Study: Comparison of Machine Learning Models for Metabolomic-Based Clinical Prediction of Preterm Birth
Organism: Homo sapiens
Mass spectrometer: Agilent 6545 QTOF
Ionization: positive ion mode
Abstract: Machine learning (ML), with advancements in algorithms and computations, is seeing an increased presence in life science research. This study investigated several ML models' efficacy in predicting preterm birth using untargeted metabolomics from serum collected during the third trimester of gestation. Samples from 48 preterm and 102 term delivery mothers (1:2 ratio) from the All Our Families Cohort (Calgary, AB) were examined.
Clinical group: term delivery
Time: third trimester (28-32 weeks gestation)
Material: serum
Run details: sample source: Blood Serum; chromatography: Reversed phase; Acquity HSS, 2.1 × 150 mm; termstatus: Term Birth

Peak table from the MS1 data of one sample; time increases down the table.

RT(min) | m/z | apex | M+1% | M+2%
1.97 | 124.990 | 1.0e3 | - | -
1.97 | 114.025 | 6.3e2 | - | -
1.97 | 139.535 | 4.8e2 | - | -
1.97 | 205.127 | 4.5e2 | - | -
1.97 | 359.067 | 9.1e2 | - | -
1.97 | 217.038 | 8.5e2 | - | -
1.98 | 242.010 | 5.1e2 | - | -
1.98 | 273.094 | 7.0e2 | - | -
1.98 | 225.074 | 5.5e2 | - | -
1.99 | 247.072 | 2.7e3 | - | -
1.99 | 183.063 | 7.1e2 | - | -
2.00 | 234.133 | 2.0e3 | - | -
2.01 | 217.154 | 2.0e3 | - | -
2.02 | 193.997 | 9.7e2 | - | -
2.02 | 253.118 | 6.4e2 | - | -
2.02 | 239.077 | 5.2e2 | - | -
2.04 | 321.141 | 5.9e2 | - | -
2.04 | 195.063 | 5.8e2 | - | -
2.04 | 262.128 | 6.7e2 | - | -
2.05 | 181.133 | 5.1e2 | - | -
2.06 | 88.075 | 7.0e2 | - | -
2.06 | 246.133 | 5.8e2 | - | -
2.06 | 110.009 | 4.6e2 | - | -
2.07 | 239.175 | 5.7e2 | - | -
2.07 | 199.058 | 3.2e3 | 10 | -
2.07 | 170.154 | 5.1e2 | - | -
2.08 | 144.048 | 1.8e3 | - | -
2.08 | 186.956 | 4.9e2 | - | -
2.09 | 188.128 | 5.4e2 | - | -
2.09 | 128.107 | 4.7e2 | - | -
2.10 | 276.143 | 1.3e3 | - | -
2.11 | 182.985 | 1.1e3 | - | -
2.11 | 215.089 | 1.0e3 | - | -
2.11 | 127.073 | 8.6e2 | - | -
2.11 | 122.096 | 8.3e2 | - | -
2.11 | 118.046 | 4.8e2 | - | -
2.12 | 189.043 | 1.6e3 | - | -
2.13 | 174.112 | 6.3e2 | - | -
2.14 | 156.027 | 1.0e3 | - | -
2.15 | 187.094 | 2.4e3 | - | -
2.15 | 156.063 | 9.0e2 | - | -
2.16 | 242.100 | 5.5e2 | - | -
2.16 | 289.125 | 5.3e2 | - | -
2.16 | 350.083 | 7.8e2 | - | -
2.16 | 227.052 | 6.0e2 | - | -
2.17 | 191.079 | 2.6e3 | - | -
2.18 | 203.089 | 6.3e2 | - | -
2.19 | 240.084 | 7.5e2 | - | -
2.19 | 162.091 | 6.3e2 | - | -
2.19 | 166.047 | 5.7e2 | - | -
2.19 | 132.053 | 5.3e2 | - | -
2.19 | 124.076 | 4.9e2 | - | -
2.20 | 101.060 | 8.3e2 | - | -
2.20 | 267.133 | 4.6e2 | - | -
2.21 | 155.001 | 1.9e3 | - | -
2.21 | 99.044 | 1.3e3 | - | -
2.21 | 186.074 | 5.9e2 | - | -
2.21 | 212.000 | 4.8e2 | - | -
2.21 | 139.036 | 1.8e3 | - | -
2.21 | 247.049 | 1.5e3 | - | -
2.21 | 167.056 | 6.2e2 | - | -
2.21 | 299.047 | 4.6e2 | - | -
2.22 | 98.518 | 1.5e3 | - | -
2.22 | 320.095 | 7.7e2 | - | -
2.23 | 157.047 | 1.8e3 | - | -
2.23 | 124.028 | 1.7e3 | - | -
2.24 | 168.065 | 5.2e2 | - | -
2.24 | 228.066 | 4.6e2 | - | -
2.25 | 204.123 | 1.4e3 | - | -
2.26 | 113.060 | 5.5e2 | - | -
2.26 | 228.969 | 4.6e2 | - | -
2.27 | 193.045 | 7.9e2 | - | -
2.27 | 158.118 | 5.8e2 | - | -
2.27 | 216.196 | 5.8e2 | - | -
2.29 | 213.073 | 3.4e3 | 11 | -
2.29 | 247.129 | 1.0e3 | - | -
2.29 | 164.920 | 5.3e2 | - | -
2.30 | 91.504 | 4.6e2 | - | -
2.32 | 152.069 | 1.2e3 | - | -
2.34 | 155.068 | 6.8e2 | - | -
2.35 | 237.112 | 4.9e2 | - | -
2.35 | 156.063 | 1.9e3 | - | -
2.36 | 149.020 | 5.7e2 | - | -
2.36 | 102.970 | 4.7e2 | - | -
2.37 | 164.032 | 9.6e2 | - | -
2.38 | 169.047 | 1.6e3 | - | -
2.38 | 217.098 | 6.1e2 | - | -
2.40 | 188.127 | 5.2e2 | - | -
2.40 | 229.104 | 6.3e2 | - | -
2.40 | 97.969 | 6.2e2 | - | -
2.41 | 279.100 | 6.6e2 | - | -
2.42 | 239.139 | 5.1e2 | - | -
2.42 | 102.091 | 5.1e2 | - | -
2.43 | 111.091 | 2.1e3 | - | -
2.44 | 195.082 | 2.1e3 | - | -
2.44 | 89.940 | 4.7e2 | - | -
2.44 | 163.034 | 3.4e3 | - | -
2.44 | 201.073 | 9.4e2 | - | -
2.44 | 136.075 | 7.9e2 | - | -
2.44 | 275.109 | 6.5e2 | - | -
2.44 | 192.065 | 5.3e2 | - | -
2.44 | 247.105 | 5.0e2 | - | -
2.44 | 182.079 | 5.0e2 | - | -
2.44 | 203.023 | 4.7e2 | - | -
2.45 | 202.144 | 2.1e3 | 12 | -
2.45 | 227.186 | 8.8e2 | - | -
2.45 | 305.085 | 6.5e2 | - | -
2.45 | 141.052 | 4.5e2 | - | -
2.46 | 209.092 | 2.5e3 | 14 | -
2.46 | 306.150 | 1.1e3 | - | -
2.46 | 216.123 | 7.8e2 | - | -
2.46 | 260.149 | 7.0e2 | - | -
2.46 | 215.052 | 2.2e3 | - | -
2.46 | 136.526 | 4.5e2 | - | -
2.48 | 226.105 | 5.2e2 | - | -
2.48 | 235.137 | 4.9e2 | - | -
2.48 | 243.083 | 1.0e3 | - | -
2.49 | 168.064 | 8.8e2 | - | -
2.50 | 172.096 | 7.3e2 | - | -
2.51 | 471.230 | 8.6e2 | - | -
2.51 | 239.089 | 6.1e2 | - | -
2.52 | 225.123 | 1.1e3 | - | -
2.52 | 185.079 | 3.2e3 | 9 | -
2.52 | 283.165 | 7.8e2 | - | -
2.53 | 107.049 | 3.4e3 | 9 | -
2.53 | 95.049 | 6.3e2 | - | -
2.53 | 149.059 | 3.4e3 | - | -
2.53 | 282.119 | 7.0e2 | - | -
2.53 | 102.046 | 7.0e2 | - | -
2.53 | 280.092 | 4.8e2 | - | -
2.54 | 188.068 | 2.2e3 | 22 | -
2.54 | 91.054 | 1.7e3 | - | -
2.54 | 105.070 | 6.8e2 | - | -
2.54 | 118.065 | 5.2e2 | - | -
2.54 | 296.080 | 5.1e2 | - | -
2.55 | 210.050 | 2.1e3 | - | -
2.55 | 93.070 | 8.9e2 | - | -
2.55 | 77.039 | 1.2e3 | - | -
2.55 | 324.160 | 9.2e2 | - | -
2.55 | 98.059 | 5.6e2 | - | -
2.56 | 279.131 | 6.8e2 | - | -
2.56 | 250.038 | 6.7e2 | - | -
2.56 | 191.078 | 4.6e2 | - | -
2.56 | 273.094 | 4.7e2 | - | -
2.57 | 119.072 | 5.2e2 | - | -
2.57 | 175.108 | 7.7e2 | - | -
2.57 | 87.081 | 7.5e2 | - | -
2.57 | 310.127 | 7.2e2 | - | -
2.58 | 92.536 | 1.3e3 | - | -
2.58 | 265.154 | 5.5e2 | - | -
2.59 | 328.138 | 2.0e3 | 21 | -
2.59 | 189.043 | 1.8e3 | - | -
2.59 | 229.068 | 9.9e2 | - | -
2.60 | 167.068 | 5.7e2 | - | -
2.60 | 227.089 | 3.0e3 | 12 | -
2.60 | 118.046 | 8.6e2 | - | -
2.61 | 113.060 | 7.2e2 | - | -
2.61 | 221.089 | 4.6e2 | - | -
2.62 | 193.045 | 5.1e2 | - | -
2.62 | 222.128 | 5.2e2 | - | -
2.63 | 199.058 | 2.1e3 | - | -
2.63 | 184.028 | 8.0e2 | - | -
2.63 | 224.089 | 7.2e2 | - | -
2.64 | 187.057 | 8.5e2 | - | -
2.64 | 221.126 | 6.5e2 | - | -
2.65 | 191.068 | 5.4e2 | - | -
2.66 | 90.028 | 8.3e2 | - | -
2.67 | 173.080 | 8.3e2 | - | -
2.67 | 237.107 | 6.6e2 | - | -
2.67 | 183.099 | 5.0e2 | - | -
2.68 | 158.118 | 1.6e3 | - | -
2.68 | 215.125 | 7.5e2 | - | -
2.68 | 105.935 | 6.7e2 | - | -
2.68 | 204.123 | 2.0e3 | - | -
2.68 | 285.178 | 1.6e3 | - | -
2.68 | 106.041 | 5.0e2 | - | -
2.69 | 114.092 | 1.3e3 | - | -
2.69 | 90.091 | 2.1e3 | - | -
2.69 | 96.960 | 5.3e2 | - | -
2.71 | 125.071 | 2.1e3 | - | -
2.71 | 124.015 | 5.9e2 | - | -
2.72 | 169.084 | 1.0e3 | - | -
2.72 | 270.144 | 5.1e2 | - | -
2.72 | 186.956 | 4.9e2 | - | -
2.72 | 271.075 | 4.5e2 | - | -
2.74 | 180.101 | 6.6e2 | - | -
2.74 | 187.094 | 9.1e2 | - | -
2.74 | 190.143 | 5.6e2 | - | -
2.75 | 186.074 | 1.3e3 | - | -
2.76 | 139.075 | 1.3e3 | - | -
2.76 | 146.041 | 8.7e2 | - | -
2.76 | 217.104 | 6.9e2 | - | -
2.76 | 279.131 | 6.2e2 | - | -
2.77 | 104.008 | 7.0e2 | - | -
2.77 | 120.531 | 1.9e3 | - | -
2.77 | 125.060 | 1.3e3 | - | -
2.77 | 195.063 | 9.4e2 | - | -
2.77 | 97.065 | 6.2e2 | - | -
2.77 | 326.243 | 6.1e2 | - | -
2.77 | 100.017 | 4.5e2 | - | -
2.78 | 128.517 | 4.8e2 | - | -
2.79 | 205.094 | 7.0e2 | - | -
2.81 | 334.173 | 1.2e3 | 21 | -
2.81 | 239.089 | 6.3e2 | - | -
2.82 | 185.042 | 1.1e3 | - | -
2.82 | 269.149 | 4.9e2 | - | -
2.82 | 185.078 | 2.0e3 | - | -
2.82 | 164.068 | 9.9e2 | - | -
2.83 | 307.162 | 1.2e3 | - | -
2.83 | 299.159 | 1.0e3 | - | -
2.83 | 224.126 | 9.6e2 | - | -
2.83 | 321.141 | 2.4e3 | 15 | -
2.83 | 216.123 | 2.1e3 | 13 | -
2.83 | 152.069 | 4.6e2 | - | -
2.84 | 320.157 | 1.3e3 | - | -
2.84 | 240.084 | 6.4e2 | - | -
2.85 | 147.052 | 7.5e2 | - | -
2.85 | 84.959 | 2.8e3 | - | -
2.85 | 207.088 | 8.6e2 | - | -
2.87 | 171.063 | 2.5e3 | - | -
2.87 | 215.089 | 8.5e2 | - | -
2.87 | 229.069 | 2.2e3 | - | -
2.87 | 144.102 | 5.2e2 | - | -
2.88 | 123.092 | 1.1e3 | - | -
2.88 | 224.090 | 1.1e3 | - | -
2.88 | 217.087 | 9.5e2 | - | -
2.88 | 68.993 | 1.7e3 | - | -
2.88 | 212.128 | 8.2e2 | - | -
2.88 | 130.065 | 5.2e2 | - | -
2.89 | 167.067 | 2.0e3 | - | -
2.89 | 163.092 | 4.7e2 | - | -
2.89 | 132.004 | 2.1e3 | - | -
2.90 | 125.986 | 3.0e3 | - | -
2.90 | 128.951 | 1.1e3 | - | -
2.90 | 315.190 | 4.9e2 | - | -
2.90 | 191.092 | 4.8e2 | - | -
2.90 | 229.104 | 2.4e3 | 11 | -
2.90 | 244.154 | 1.0e3 | - | -
2.91 | 302.147 | 1.2e3 | - | -
2.91 | 61.508 | 5.9e2 | - | -
2.91 | 319.138 | 5.6e2 | - | -
2.93 | 227.125 | 4.6e2 | - | -
2.93 | 102.091 | 2.5e3 | - | -
2.93 | 209.079 | 1.2e3 | - | -
2.93 | 126.091 | 5.0e2 | - | -
2.94 | 172.133 | 6.2e2 | - | -
2.94 | 219.053 | 1.9e3 | - | -
2.94 | 164.068 | 1.3e3 | - | -
2.94 | 87.028 | 5.6e2 | - | -
2.94 | 133.052 | 4.5e2 | - | -
2.95 | 107.541 | 9.0e2 | - | -
2.95 | 279.075 | 2.8e3 | - | -
2.95 | 117.039 | 2.4e3 | - | -
2.95 | 158.002 | 1.0e3 | - | -
2.95 | 233.077 | 5.0e2 | - | -
2.97 | 138.053 | 3.2e3 | - | -
2.97 | 181.047 | 2.9e3 | 10 | -
2.97 | 116.070 | 1.7e3 | - | -
2.97 | 264.614 | 8.5e2 | - | -
2.97 | 125.107 | 2.0e3 | - | -
2.97 | 220.117 | 1.1e3 | - | -
2.97 | 273.094 | 1.0e3 | - | -
2.97 | 188.032 | 7.4e2 | - | -
2.98 | 108.080 | 5.0e2 | - | -
2.98 | 242.100 | 1.4e3 | - | -
2.98 | 155.068 | 6.5e2 | - | -
2.99 | 180.063 | 1.2e3 | - | -
2.99 | 379.711 | 1.2e3 | 42 | -
2.99 | 395.178 | 6.8e2 | - | -
2.99 | 206.139 | 5.3e2 | - | -
2.99 | 231.084 | 1.9e3 | - | -
3.00 | 142.976 | 6.1e2 | - | -
3.00 | 245.099 | 2.0e3 | - | -
3.00 | 289.125 | 6.4e2 | - | -
3.01 | 437.311 | 1.1e3 | 26 | -
3.01 | 305.120 | 1.1e3 | - | -
3.01 | 207.024 | 9.7e2 | - | -
3.01 | 249.064 | 5.6e2 | - | -
3.02 | 122.019 | 7.1e2 | - | -
3.02 | 111.044 | 5.7e2 | - | -
3.02 | 214.143 | 4.6e2 | - | -
3.02 | 121.521 | 1.1e3 | - | -
3.03 | 147.031 | 5.0e2 | - | -
3.03 | 211.144 | 6.8e2 | - | -
3.03 | 100.112 | 6.2e2 | - | -
3.04 | 173.078 | 2.0e3 | - | -
3.04 | 218.138 | 6.9e2 | - | -
3.04 | 226.105 | 1.6e3 | - | -
3.04 | 167.068 | 1.4e3 | - | -
3.04 | 192.063 | 8.7e2 | - | -
3.04 | 110.060 | 5.7e2 | - | -
3.05 | 287.109 | 5.1e2 | - | -
3.05 | 238.107 | 1.5e3 | - | -
3.05 | 572.340 | 5.5e2 | - | -
3.05 | 254.136 | 4.8e2 | - | -
3.06 | 176.073 | 1.1e3 | - | -
3.06 | 320.165 | 4.8e2 | - | -
3.06 | 257.149 | 1.3e3 | - | -
3.06 | 215.089 | 8.2e2 | - | -
3.06 | 334.111 | 5.5e2 | - | -
3.06 | 113.097 | 4.7e2 | - | -
3.07 | 151.040 | 2.9e3 | 15 | -
3.07 | 225.036 | 1.2e3 | - | -
3.07 | 90.976 | 7.8e2 | - | -
3.07 | 192.100 | 7.8e2 | - | -
3.07 | 506.246 | 5.2e2 | - | -
3.07 | 107.966 | 4.8e2 | - | -
3.07 | 193.046 | 4.5e2 | - | -
3.08 | 229.068 | 2.4e3 | - | -
3.08 | 257.099 | 1.7e3 | - | -
3.08 | 279.131 | 1.6e3 | - | -
3.08 | 156.037 | 1.4e3 | - | -
3.08 | 451.105 | 1.4e3 | - | -
3.08 | 339.027 | 1.1e3 | - | -
3.08 | 265.024 | 9.4e2 | - | -
3.08 | 119.018 | 8.5e2 | - | -
3.08 | 203.054 | 8.2e2 | - | -
3.08 | 190.047 | 7.4e2 | - | -
3.08 | 163.034 | 7.1e2 | - | -
3.08 | 233.070 | 5.6e2 | - | -
3.08 | 95.086 | 5.5e2 | - | -
3.08 | 261.012 | 5.3e2 | - | -
3.08 | 288.031 | 5.1e2 | - | -
3.08 | 159.026 | 5.1e2 | - | -
3.08 | 254.100 | 4.7e2 | - | -
3.08 | 130.527 | 2.9e3 | - | -
3.08 | 110.012 | 1.0e3 | - | -
3.08 | 337.172 | 8.7e2 | - | -
3.08 | 293.147 | 8.7e2 | - | -
3.08 | 195.063 | 6.0e2 | - | -
3.08 | 207.060 | 5.6e2 | - | -
3.08 | 138.513 | 5.4e2 | - | -
3.08 | 114.550 | 4.6e2 | - | -
3.09 | 239.089 | 2.1e3 | - | -
3.09 | 201.073 | 1.7e3 | - | -
3.09 | 213.110 | 4.7e2 | - | -
3.09 | 144.102 | 8.0e2 | - | -
3.10 | 319.162 | 2.6e3 | - | -
3.10 | 376.232 | 5.2e2 | - | -
3.10 | 169.097 | 7.8e2 | - | -
3.11 | 259.115 | 6.8e2 | - | -
3.11 | 244.190 | 4.7e2 | - | -
3.11 | 109.041 | 5.6e2 | - | -
3.13 | 318.188 | 4.9e2 | - | -
3.13 | 155.066 | 4.5e2 | - | -
3.13 | 263.080 | 7.8e2 | - | -
3.14 | 106.515 | 5.2e2 | - | -
3.14 | 107.541 | 1.9e3 | - | -
3.14 | 124.076 | 6.4e2 | - | -
3.14 | 129.554 | 5.5e2 | - | -
3.15 | 224.090 | 1.6e3 | - | -
3.15 | 87.028 | 8.9e2 | - | -
3.15 | 133.051 | 8.3e2 | - | -
3.15 | 205.046 | 5.7e2 | - | -
3.16 | 178.123 | 5.9e2 | - | -
3.16 | 263.136 | 4.6e2 | - | -
3.16 | 183.063 | 3.4e3 | 9 | -
3.16 | 207.024 | 2.0e3 | - | -
3.16 | 198.076 | 7.2e2 | - | -
3.16 | 332.205 | 6.5e2 | - | -
3.16 | 277.124 | 4.8e2 | - | -
3.17 | 149.058 | 7.3e2 | - | -
3.17 | 471.230 | 5.6e2 | - | -
3.18 | 227.138 | 3.3e3 | 11 | -
3.18 | 213.073 | 1.8e3 | - | -
3.18 | 242.100 | 6.1e2 | - | -
3.18 | 152.107 | 4.8e2 | - | -
3.19 | 193.084 | 1.7e3 | - | -
3.19 | 183.100 | 5.9e2 | - | -
3.19 | 461.240 | 5.0e2 | - | -
3.20 | 118.122 | 1.1e3 | - | -
3.20 | 379.183 | 4.9e2 | - | -
3.20 | 176.128 | 7.6e2 | - | -
3.21 | 208.095 | 2.1e3 | - | -
3.21 | 239.031 | 6.9e2 | - | -
3.21 | 126.091 | 4.6e2 | - | -
3.22 | 380.253 | 5.3e2 | - | -
3.22 | 247.114 | 4.7e2 | - | -
3.23 | 168.100 | 5.5e2 | - | -
3.24 | 165.053 | 9.8e2 | - | -
3.24 | 143.070 | 2.0e3 | - | -
3.24 | 115.076 | 5.5e2 | - | -
3.25 | 214.143 | 1.7e3 | - | -
3.25 | 335.157 | 6.1e2 | - | -
3.25 | 116.025 | 5.6e2 | - | -
3.26 | 175.034 | 1.1e3 | - | -
3.26 | 237.084 | 1.0e3 | - | -
3.26 | 283.165 | 9.8e2 | - | -
3.26 | 222.145 | 5.3e2 | - | -
3.26 | 102.033 | 4.7e2 | - | -
3.26 | 140.107 | 2.3e3 | - | -
3.26 | 276.143 | 1.7e3 | - | -
3.26 | 165.112 | 1.2e3 | - | -
3.26 | 220.146 | 1.1e3 | - | -
3.26 | 221.091 | 9.8e2 | - | -
3.26 | 153.052 | 9.2e2 | - | -
3.26 | 113.541 | 6.0e2 | - | -
3.26 | 249.064 | 6.0e2 | - | -
3.26 | 231.054 | 5.3e2 | - | -
3.27 | 257.099 | 2.3e3 | 14 | -
